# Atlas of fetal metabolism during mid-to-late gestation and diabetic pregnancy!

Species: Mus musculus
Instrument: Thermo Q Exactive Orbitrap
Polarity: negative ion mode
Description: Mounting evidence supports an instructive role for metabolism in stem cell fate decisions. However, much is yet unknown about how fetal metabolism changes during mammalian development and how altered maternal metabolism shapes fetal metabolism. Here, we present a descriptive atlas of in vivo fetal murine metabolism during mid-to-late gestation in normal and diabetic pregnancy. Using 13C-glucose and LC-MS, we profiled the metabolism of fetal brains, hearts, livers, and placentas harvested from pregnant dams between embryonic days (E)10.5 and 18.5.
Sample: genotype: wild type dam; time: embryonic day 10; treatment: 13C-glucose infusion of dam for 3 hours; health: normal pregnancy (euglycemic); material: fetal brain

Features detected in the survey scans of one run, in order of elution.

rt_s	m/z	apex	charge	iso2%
563	535.0326	7.5e4	-	-
563	182.9706	7.0e4	-	-
563	283.5232	5.8e4	-	-
563	228.9945	5.5e4	-	-
563	663.0195	5.1e4	-	-
563	258.9757	5.0e4	-	-
563	424.9472	4.6e4	-	-
563	387.0893	4.0e4	-	-
563	425.0357	3.8e4	-	-
563	522.9234	3.7e4	-	-
563	497.0512	3.5e4	-	-
563	356.9520	2.9e4	-	-
563	182.0107	2.6e4	-	-
566	152.9841	2.9e5	-	-
566	282.0181	2.4e5	2	-
566	570.0598	2.3e5	-	-
566	365.9873	9.8e4	-	-
566	293.9669	9.2e4	-	-
566	183.9994	9.0e4	-	-
566	135.0330	8.8e4	-	-
566	206.9809	8.5e4	-	-
566	328.9346	8.1e4	-	-
566	181.0122	7.8e4	-	-
566	361.0054	7.1e4	-	-
566	283.0215	6.6e4	-	-
566	425.0772	6.5e4	-	-
566	207.0045	5.1e4	-	-
566	285.0283	5.0e4	-	-
566	522.0357	2.5e4	-	-
566	513.0078	2.5e4	-	-
566	74.0229	2.1e4	-	-
566	307.1489	2.0e4	-	-
566	96.9422	1.8e4	-	-
566	137.0344	1.7e4	-	-
569	183.0024	1.9e5	-	-
569	139.0128	1.7e5	-	-
569	135.0104	1.5e5	-	-
569	391.0236	1.0e5	-	-
569	206.9785	6.7e4	-	-
569	207.0429	5.4e4	-	-
569	182.9945	5.1e4	-	-
569	821.8848	3.8e4	-	-
569	96.9823	2.4e4	-	-
569	166.0640	2.1e4	-	-
569	95.0231	2.1e4	-	-
569	207.0342	1.9e4	-	-
569	576.0791	1.5e4	-	-
573	723.9061	1.3e5	1	17
573	346.9450	1.1e5	-	-
573	135.0431	1.1e5	-	-
573	241.0098	8.9e4	-	-
573	701.9371	6.0e4	-	-
573	390.9515	5.3e4	-	-
573	178.9012	3.9e4	-	-
573	559.9030	3.9e4	-	-
573	135.0488	3.8e4	-	-
573	312.4615	3.8e4	-	-
573	364.9554	3.7e4	-	-
573	626.4334	3.5e4	-	-
573	94.9908	3.4e4	-	-
573	126.0011	3.2e4	-	-
576	362.0481	2.6e5	1	10
576	530.9637	2.3e5	1	-
576	252.4886	2.3e5	-	-
576	90.9694	1.9e5	-	-
576	276.9786	1.3e5	-	-
576	545.9638	1.2e5	1	20
576	565.9566	1.1e5	2	-
576	284.9761	9.6e4	2	-
576	570.9588	9.3e4	1	-
576	372.0326	9.0e4	-	-
576	265.9822	7.8e4	-	-
576	528.4546	7.4e4	1	-
576	392.9005	6.8e4	-	-
576	429.0286	6.6e4	-	-
576	536.0648	5.9e4	-	-
576	431.0353	3.7e4	-	-
576	201.9793	3.7e4	-	-
576	126.4970	3.6e4	-	-
576	252.9906	3.4e4	-	-
576	260.8577	3.3e4	-	-
576	78.9548	3.3e4	-	-
576	614.9448	3.0e4	-	-
576	158.9180	2.4e4	-	-
576	279.4482	2.3e4	-	-
576	584.9328	2.3e4	-	-
576	561.9412	2.1e4	-	-
576	674.9209	2.0e4	-	-
576	182.8961	1.9e4	-	-
579	264.4721	2.9e5	-	-
579	134.0451	2.0e5	-	-
579	177.0408	2.0e5	-	-
579	135.0446	1.5e5	-	-
579	264.9786	1.3e5	2	-
579	532.9708	1.2e5	1	-
579	543.9303	1.1e5	1	-
579	133.0315	1.0e5	-	-
579	273.0110	9.8e4	-	-
579	505.9448	7.8e4	-	-
579	500.9682	7.6e4	-	-
